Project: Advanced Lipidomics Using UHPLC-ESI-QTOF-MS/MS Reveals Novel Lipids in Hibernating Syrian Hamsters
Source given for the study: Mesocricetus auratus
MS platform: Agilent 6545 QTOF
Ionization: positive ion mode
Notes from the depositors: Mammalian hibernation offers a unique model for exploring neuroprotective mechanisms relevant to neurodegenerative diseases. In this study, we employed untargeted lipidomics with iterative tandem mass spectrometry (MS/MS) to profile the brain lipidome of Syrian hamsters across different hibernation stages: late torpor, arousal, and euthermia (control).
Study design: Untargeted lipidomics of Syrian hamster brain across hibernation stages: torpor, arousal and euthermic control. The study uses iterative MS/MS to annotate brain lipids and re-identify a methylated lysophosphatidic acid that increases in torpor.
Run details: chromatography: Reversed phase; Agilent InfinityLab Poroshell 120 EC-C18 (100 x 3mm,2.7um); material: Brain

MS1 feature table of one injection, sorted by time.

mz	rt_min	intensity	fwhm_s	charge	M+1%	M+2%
507.327	1.44	4.9e2	3	-	-	-
404.317	1.44	4.7e2	5	-	-	-
351.251	1.45	1.9e3	5	-	-	-
367.245	1.45	1.3e3	9	-	-	-
138.128	1.45	4.9e2	24	-	-	-
135.117	1.45	4.4e2	5	-	-	-
523.372	1.45	4.4e2	9	-	-	-
295.226	1.46	2.0e3	8	1	28	-
261.221	1.46	1.3e3	9	1	30	-
293.247	1.46	1.1e3	5	-	-	-
349.235	1.46	8.1e2	9	-	-	-
233.226	1.46	7.3e2	4	-	-	-
687.336	1.46	7.0e2	2	-	-	-
455.242	1.46	5.4e2	5	-	-	-
279.093	1.46	4.2e2	12	-	-	-
277.216	1.46	1.3e3	6	1	24	-
540.330	1.46	9.0e2	11	1	42	-
545.381	1.46	4.6e2	7	-	-	-
524.333	1.46	4.3e2	5	-	-	-
496.303	1.47	1.5e3	4	-	-	-
506.324	1.47	1.2e3	4	-	-	-
439.268	1.47	1.1e3	5	1	32	-
564.361	1.47	5.4e2	16	-	-	-
400.292	1.47	5.2e2	3	-	-	-
258.181	1.47	4.5e2	20	-	-	-
169.122	1.49	5.4e2	5	-	-	-
413.295	1.49	5.2e2	4	-	-	-
221.117	1.49	4.5e2	4	-	-	-
650.367	1.50	4.8e2	3	-	-	-
324.289	1.50	6.6e2	4	-	-	-
369.272	1.50	6.3e2	7	-	-	-
286.233	1.50	4.9e2	16	-	-	-
471.320	1.51	5.5e2	2	-	-	-
598.299	1.51	5.4e2	2	-	-	-
522.319	1.51	1.3e3	4	1	34	-
459.343	1.51	5.4e2	16	-	-	-
400.353	1.52	1.6e3	4	-	-	-
652.382	1.52	5.4e2	4	-	-	-
311.258	1.52	4.5e2	10	-	-	-
401.350	1.53	7.8e2	6	-	-	-
323.258	1.54	8.2e2	6	-	-	-
433.331	1.54	1.0e3	4	-	-	-
399.327	1.55	7.0e2	3	-	-	-
164.930	1.55	1.1e3	61	-	-	-
491.384	1.55	6.5e2	5	-	-	-
515.349	1.55	5.7e2	4	-	-	-
455.348	1.55	5.6e2	4	-	-	-
253.216	1.55	4.6e2	3	-	-	-
236.128	1.56	9.2e2	14	-	-	-
186.912	1.58	7.4e2	18	-	-	-
676.381	1.58	9.7e2	4	1	37	-
298.245	1.58	5.4e2	2	-	-	-
682.428	1.58	4.4e2	5	-	-	-
690.396	1.59	1.2e3	4	1	43	-
583.335	1.59	8.1e2	4	1	40	-
463.337	1.59	4.9e2	4	-	-	-
386.307	1.59	7.5e2	4	-	-	-
405.285	1.59	6.0e2	3	-	-	-
381.311	1.60	9.7e2	4	-	-	-
417.338	1.60	9.6e2	11	-	-	-
413.291	1.60	7.7e2	3	-	-	-
309.241	1.60	5.9e2	25	-	-	-
383.329	1.60	5.3e2	4	-	-	-
386.290	1.60	9.5e2	4	-	-	-
149.023	1.60	8.4e2	5	-	-	-
468.389	1.60	8.1e2	19	-	-	-
254.138	1.60	6.2e2	13	-	-	-
538.410	1.60	4.5e2	3	-	-	-
525.282	1.61	5.9e2	4	-	-	-
369.264	1.61	5.7e2	5	-	-	-
176.139	1.61	4.6e2	17	-	-	-
447.343	1.61	7.4e2	10	1	42	-
383.219	1.61	5.3e2	5	-	-	-
387.289	1.61	4.7e2	9	-	-	-
726.417	1.61	4.4e2	8	-	-	-
341.263	1.62	1.1e3	47	-	-	-
406.315	1.62	7.0e2	11	-	-	-
226.134	1.62	5.6e2	32	-	-	-
293.248	1.62	5.4e2	7	-	-	-
386.295	1.63	1.1e3	4	-	-	-
162.112	1.63	5.5e2	16	-	-	-
389.111	1.63	8.0e2	3	-	-	-
316.284	1.63	7.5e2	4	-	-	-
650.366	1.64	1.7e3	4	1	37	-
395.277	1.64	1.6e3	11	1	27	-
372.311	1.64	1.5e3	3	1	36	-
297.082	1.64	1.4e3	4	-	-	-
223.064	1.64	1.3e3	3	-	-	-
539.298	1.64	1.2e3	3	-	-	-
664.381	1.64	1.0e3	4	1	38	-
384.295	1.64	6.7e2	20	-	-	-
692.412	1.64	6.7e2	5	-	-	-
149.045	1.64	5.9e2	3	-	-	-
298.083	1.64	5.2e2	3	-	-	-
706.355	1.64	4.7e2	4	-	-	-
371.101	1.64	4.3e2	4	-	-	-
263.237	1.64	9.4e2	9	-	-	-
411.272	1.64	6.7e2	9	-	-	-
337.274	1.64	6.0e2	7	-	-	-
708.410	1.64	5.8e2	6	-	-	-
561.279	1.64	4.8e2	3	-	-	-
678.396	1.64	4.4e2	4	-	-	-
393.261	1.67	5.7e2	8	-	-	-
411.250	1.67	4.5e2	3	-	-	-
670.392	1.67	1.9e3	3	1	27	-
610.371	1.67	1.9e3	4	-	-	-
353.269	1.67	1.4e3	6	1	27	-
489.368	1.67	1.3e3	6	1	44	-
397.292	1.67	7.2e2	7	-	-	-
724.405	1.67	4.3e2	5	-	-	-
386.326	1.68	1.1e3	3	-	-	-
413.302	1.68	5.6e2	11	-	-	-
357.303	1.68	1.3e3	7	1	23	-
608.319	1.68	6.9e2	2	-	-	-
268.235	1.68	5.6e2	23	-	-	-
415.320	1.69	9.0e2	4	-	-	-
668.378	1.69	7.3e2	6	-	-	-
706.387	1.69	4.7e2	4	-	-	-
457.322	1.69	4.5e2	7	-	-	-
316.235	1.69	4.3e2	10	-	-	-
626.365	1.70	7.0e2	5	-	-	-
666.397	1.71	1.8e3	6	1	36	-
473.372	1.71	9.5e2	3	-	-	-
682.392	1.71	7.4e2	7	1	51	-
374.326	1.71	6.0e2	6	-	-	-
702.320	1.71	4.6e2	2	-	-	-
680.340	1.71	1.1e3	3	1	43	-
287.206	1.71	5.1e2	4	-	-	-
147.114	1.71	5.0e2	17	-	-	-
638.367	1.71	4.5e2	3	-	-	-
594.340	1.71	4.4e2	3	-	-	-
223.116	1.72	2.0e3	124	-	-	-
371.327	1.72	7.2e2	5	-	-	-
609.350	1.72	4.7e2	4	-	-	-
611.370	1.73	9.2e2	7	-	-	-
680.412	1.73	9.2e2	4	-	-	-
299.258	1.73	9.1e2	3	-	-	-
624.384	1.73	4.8e2	3	-	-	-
521.395	1.74	9.3e2	3	1	36	-
332.331	1.74	8.1e2	20	-	-	-
321.239	1.74	6.8e2	10	-	-	-
230.247	1.74	6.5e2	7	-	-	-
640.382	1.74	6.3e2	4	1	54	-
102.091	1.74	5.5e2	4	-	-	-
274.273	1.74	4.8e2	3	-	-	-
281.248	1.74	1.5e3	8	1	28	-
373.295	1.74	9.5e2	5	-	-	-
426.332	1.74	8.3e2	4	-	-	-
668.411	1.74	7.6e2	7	-	-	-
540.446	1.74	5.0e2	21	-	-	-
184.170	1.74	4.9e2	9	-	-	-
553.313	1.74	4.3e2	3	-	-	-
368.279	1.75	8.0e2	4	-	-	-
558.421	1.75	5.0e2	56	-	-	-
682.427	1.75	9.1e2	4	-	-	-
449.324	1.76	4.6e2	7	-	-	-
568.325	1.76	4.4e2	4	-	-	-
628.346	1.76	8.6e2	4	-	-	-
565.313	1.76	6.2e2	4	-	-	-
302.268	1.76	5.6e2	3	-	-	-
388.394	1.76	4.3e2	15	-	-	-
412.306	1.77	1.0e3	5	-	-	-
582.339	1.77	5.0e2	3	-	-	-
610.335	1.77	4.6e2	5	-	-	-
323.258	1.77	4.3e2	9	-	-	-
623.368	1.77	1.1e3	6	1	60	-
383.327	1.78	1.9e3	5	1	20	-
307.263	1.78	1.0e3	4	-	-	-
720.443	1.78	6.9e2	4	-	-	-
347.256	1.78	6.0e2	9	-	-	-
683.432	1.78	5.3e2	3	-	-	-
642.361	1.78	4.5e2	4	-	-	-
325.274	1.79	1.4e3	5	-	-	-
694.428	1.79	1.4e3	4	1	47	-
468.309	1.79	5.2e2	4	-	-	-
638.402	1.80	1.4e3	5	1	48	-
710.424	1.80	6.8e2	10	-	-	-
328.285	1.80	6.7e2	4	-	-	-
552.294	1.80	5.8e2	3	-	-	-
417.335	1.80	4.5e2	7	-	-	-
692.412	1.82	6.8e2	6	-	-	-
401.302	1.82	5.8e2	14	-	-	-
471.288	1.82	5.4e2	4	-	-	-
339.289	1.82	5.1e2	6	-	-	-
771.392	1.82	5.9e2	2	1	63	-
654.408	1.83	7.9e2	5	1	47	-
696.442	1.83	6.9e2	7	1	54	-
618.338	1.83	1.3e3	5	1	34	-
722.459	1.83	7.8e2	4	-	-	-
325.236	1.84	8.0e2	11	-	-	-
305.302	1.84	4.5e2	9	-	-	-
708.443	1.85	7.7e2	5	1	51	-
509.395	1.86	1.6e3	3	-	-	-
710.455	1.86	5.9e2	3	-	-	-
468.370	1.87	1.3e3	3	-	-	-
637.385	1.87	6.1e2	3	-	-	-
505.383	1.87	5.4e2	33	-	-	-
383.290	1.87	5.4e2	14	-	-	-
388.321	1.87	4.9e2	7	-	-	-
450.357	1.88	6.9e2	4	-	-	-
228.178	1.88	6.0e2	71	-	-	-
221.117	1.88	5.0e2	7	-	-	-
654.338	1.88	4.7e2	4	-	-	-
379.282	1.88	4.5e2	10	-	-	-
288.290	1.88	1.5e3	6	-	-	-
517.399	1.88	1.4e3	4	1	46	-
387.322	1.88	8.9e2	8	-	-	-
510.398	1.88	5.5e2	5	-	-	-
442.338	1.89	1.1e3	22	-	-	-
452.277	1.89	9.8e2	6	1	31	-
441.333	1.89	9.6e2	11	-	-	-
469.371	1.89	6.2e2	4	-	-	-
126.111	1.89	5.4e2	60	-	-	-
162.113	1.89	5.2e2	13	-	-	-
176.139	1.89	4.9e2	26	-	-	-
311.258	1.89	4.9e2	6	-	-	-
471.309	1.89	4.8e2	3	-	-	-
452.348	1.90	1.1e3	6	-	-	-
682.356	1.91	9.8e2	6	1	38	-
413.337	1.91	8.1e2	7	1	42	-
507.378	1.91	5.9e2	8	-	-	-
710.465	1.91	5.4e2	4	-	-	-
413.304	1.92	6.6e2	12	-	-	-
386.337	1.92	5.8e2	3	-	-	-
449.326	1.92	5.4e2	3	-	-	-
471.357	1.92	5.1e2	4	-	-	-
149.023	1.92	4.9e2	13	-	-	-
389.301	1.92	4.4e2	2	-	-	-
457.257	1.92	5.1e2	1	-	-	-
706.428	1.92	4.8e2	8	-	-	-
624.387	1.93	2.0e3	4	1	42	-
441.284	1.93	9.8e2	4	-	-	-
394.295	1.93	8.3e2	5	-	-	-
401.347	1.93	6.2e2	11	-	-	-
786.440	1.93	6.0e2	5	-	-	-
433.358	1.93	5.2e2	5	-	-	-
674.402	1.93	5.0e2	3	-	-	-
364.251	1.93	1.7e3	3	-	-	-
700.366	1.93	6.6e2	6	-	-	-
400.346	1.93	6.4e2	11	-	-	-
524.334	1.94	5.1e2	9	-	-	-
503.383	1.94	8.1e2	4	1	43	-
381.299	1.94	5.5e2	3	-	-	-
772.424	1.94	5.5e2	5	-	-	-
722.459	1.94	5.0e2	4	-	-	-
286.232	1.94	5.0e2	25	-	-	-
668.375	1.94	4.5e2	5	-	-	-
250.143	1.97	6.1e2	77	-	-	-
184.170	1.97	4.5e2	5	-	-	-
576.290	1.98	1.3e3	4	1	32	-
590.306	1.98	8.4e2	3	1	41	-
281.247	1.98	7.5e2	7	-	-	-
598.275	1.98	5.3e2	3	-	-	-
622.371	1.98	2.0e3	4	1	45	-
495.327	1.98	1.0e3	5	-	-	-
443.346	1.98	4.4e2	23	-	-	-
398.373	1.99	5.4e2	5	-	-	-
462.340	1.99	5.0e2	3	-	-	-
344.280	1.99	4.4e2	5	-	-	-
660.384	1.99	6.3e2	3	-	-	-
101.107	1.99	5.4e2	14	-	-	-
612.288	1.99	4.8e2	2	-	-	-
650.402	2.00	7.3e2	7	-	-	-
556.314	2.00	5.0e2	3	-	-	-
444.378	2.00	4.5e2	3	-	-	-
696.452	2.01	6.6e2	5	-	-	-
595.359	2.01	6.2e2	3	-	-	-
722.387	2.01	5.2e2	6	-	-	-
391.325	2.01	5.4e2	3	-	-	-
507.379	2.01	4.5e2	5	-	-	-
355.284	2.02	1.8e3	3	1	31	-
390.321	2.02	9.5e2	4	-	-	-
415.352	2.02	8.7e2	6	1	36	-
471.308	2.02	5.4e2	4	-	-	-
149.023	2.02	4.4e2	11	-	-	-
373.297	2.02	7.4e2	5	-	-	-
184.170	2.02	5.8e2	32	-	-	-
357.300	2.03	6.8e2	6	-	-	-
383.291	2.03	4.4e2	6	-	-	-
300.202	2.03	5.6e2	6	-	-	-
388.319	2.03	4.6e2	2	-	-	-
358.299	2.04	4.8e2	2	-	-	-
555.299	2.04	5.9e2	3	-	-	-
286.233	2.04	4.3e2	4	-	-	-
526.292	2.05	9.4e2	3	-	-	-
379.282	2.05	5.6e2	4	-	-	-
520.336	2.05	4.4e2	7	-	-	-
332.325	2.06	7.7e2	3	-	-	-
445.317	2.06	6.5e2	4	-	-	-
114.092	2.06	1.4e3	193	-	-	-
524.298	2.06	7.4e2	4	-	-	-
503.372	2.06	5.1e2	5	-	-	-
505.384	2.07	6.1e2	15	-	-	-
397.309	2.07	1.1e3	3	-	-	-
662.402	2.07	5.0e2	5	-	-	-
126.111	2.07	4.8e2	4	-	-	-
724.485	2.07	4.3e2	4	-	-	-
226.134	2.08	5.9e2	70	-	-	-
517.398	2.08	4.6e2	5	-	-	-
415.320	2.08	2.0e3	5	1	31	-
455.313	2.08	9.9e2	2	-	-	-
124.112	2.09	4.4e2	23	-	-	-
737.347	2.09	8.6e2	3	-	-	-
498.282	2.09	6.0e2	5	-	-	-
456.285	2.09	5.6e2	7	-	-	-
455.338	2.10	1.1e3	6	-	-	-
276.144	2.10	6.7e2	74	-	-	-
456.343	2.10	6.6e2	5	-	-	-
396.309	2.10	4.6e2	3	-	-	-
715.366	2.11	1.9e3	3	1	29	-
354.300	2.11	5.8e2	10	-	-	-
412.317	2.11	4.9e2	5	-	-	-
674.400	2.11	1.0e3	4	1	49	-
473.323	2.11	1.0e3	5	-	-	-
502.292	2.11	9.8e2	4	1	33	-
710.469	2.12	9.5e2	4	1	52	-
442.361	2.12	5.5e2	5	-	-	-
412.352	2.12	1.1e3	5	1	33	-
228.179	2.12	5.7e2	67	-	-	-
580.324	2.13	1.4e3	5	1	34	-
468.379	2.13	9.4e2	5	-	-	-
363.275	2.13	7.0e2	3	-	-	-
594.340	2.13	1.6e3	5	1	40	-
390.267	2.13	1.1e3	6	-	-	-
421.329	2.13	6.7e2	4	-	-	-
666.360	2.13	5.4e2	9	-	-	-
694.403	2.13	4.5e2	5	-	-	-
678.433	2.14	7.1e2	5	1	52	-
708.416	2.14	6.7e2	5	-	-	-
710.432	2.14	4.4e2	4	-	-	-
429.287	2.14	1.4e3	5	1	33	-
596.354	2.14	1.1e3	5	1	41	-
375.276	2.14	1.0e3	5	-	-	-
442.338	2.14	8.6e2	38	-	-	-
332.965	2.14	7.4e2	3	-	-	-
441.334	2.14	7.3e2	3	-	-	-
531.415	2.16	1.3e3	3	1	53	-
454.347	2.17	9.1e2	94	-	-	-
279.094	2.17	4.6e2	7	-	-	-
178.123	2.18	7.0e2	6	-	-	-
384.299	2.18	5.3e2	4	-	-	-
482.323	2.18	4.5e2	4	-	-	-
640.345	2.19	9.3e2	6	1	44	-
455.347	2.19	7.0e2	10	-	-	-
400.353	2.19	1.2e3	4	1	39	-
450.327	2.19	4.9e2	4	-	-	-
285.228	2.20	1.9e3	161	-	-	-
649.316	2.20	6.6e2	6	-	-	-
490.292	2.20	4.6e2	2	-	-	-
318.300	2.20	4.4e2	4	-	-	-
391.270	2.20	1.2e3	4	-	-	-
692.275	2.20	4.9e2	8	-	-	-
316.234	2.20	4.6e2	18	-	-	-
538.369	2.20	4.6e2	2	-	-	-
413.252	2.21	5.0e2	2	-	-	-
100.076	2.21	4.4e2	7	-	-	-
648.311	2.21	2.0e3	6	-	-	-
688.416	2.21	1.9e3	4	1	34	-
624.352	2.21	5.6e2	6	-	-	-
714.257	2.21	4.5e2	4	-	-	-
520.337	2.22	7.6e2	5	-	-	-
384.305	2.22	5.1e2	4	-	-	-
850.578	2.22	4.4e2	20	-	-	-
724.486	2.23	1.4e3	4	1	62	-
537.367	2.23	8.6e2	4	-	-	-
670.293	2.23	8.7e2	6	-	-	-
457.363	2.23	7.2e2	5	-	-	-
546.280	2.23	5.4e2	4	-	-	-
458.361	2.23	5.1e2	7	-	-	-
355.292	2.23	4.5e2	7	-	-	-
544.300	2.24	4.7e2	3	-	-	-
522.319	2.24	7.4e2	4	1	40	-
581.373	2.24	5.1e2	3	-	-	-
504.309	2.24	4.8e2	3	-	-	-
287.208	2.24	4.4e2	16	-	-	-
524.298	2.25	1.4e3	5	-	-	-
483.320	2.25	1.4e3	4	1	26	-
638.368	2.25	5.0e2	7	-	-	-
538.314	2.26	1.8e3	4	1	29	-
552.329	2.26	8.7e2	4	-	-	-
502.292	2.26	4.6e2	4	-	-	-
377.247	2.26	4.6e2	2	-	-	-
151.096	2.27	4.9e2	8	-	-	-
734.430	2.27	4.2e2	4	-	-	-
284.331	2.27	1.1e3	8	-	-	-
385.306	2.27	1.0e3	10	-	-	-
407.255	2.27	6.6e2	5	-	-	-
668.429	2.27	4.3e2	1	-	-	-
596.392	2.27	4.3e2	4	-	-	-
652.382	2.28	9.9e2	6	1	43	-
332.329	2.28	9.2e2	12	-	-	-
313.274	2.28	8.6e2	4	-	-	-
376.745	2.28	7.0e2	5	-	-	-
279.093	2.28	4.7e2	6	-	-	-
439.381	2.28	4.6e2	12	-	-	-
149.045	2.29	5.6e2	4	-	-	-
666.397	2.30	1.8e3	4	1	39	-
463.130	2.30	1.5e3	4	1	47	31
297.082	2.30	1.3e3	4	-	-	-
445.120	2.30	1.0e3	3	1	38	33
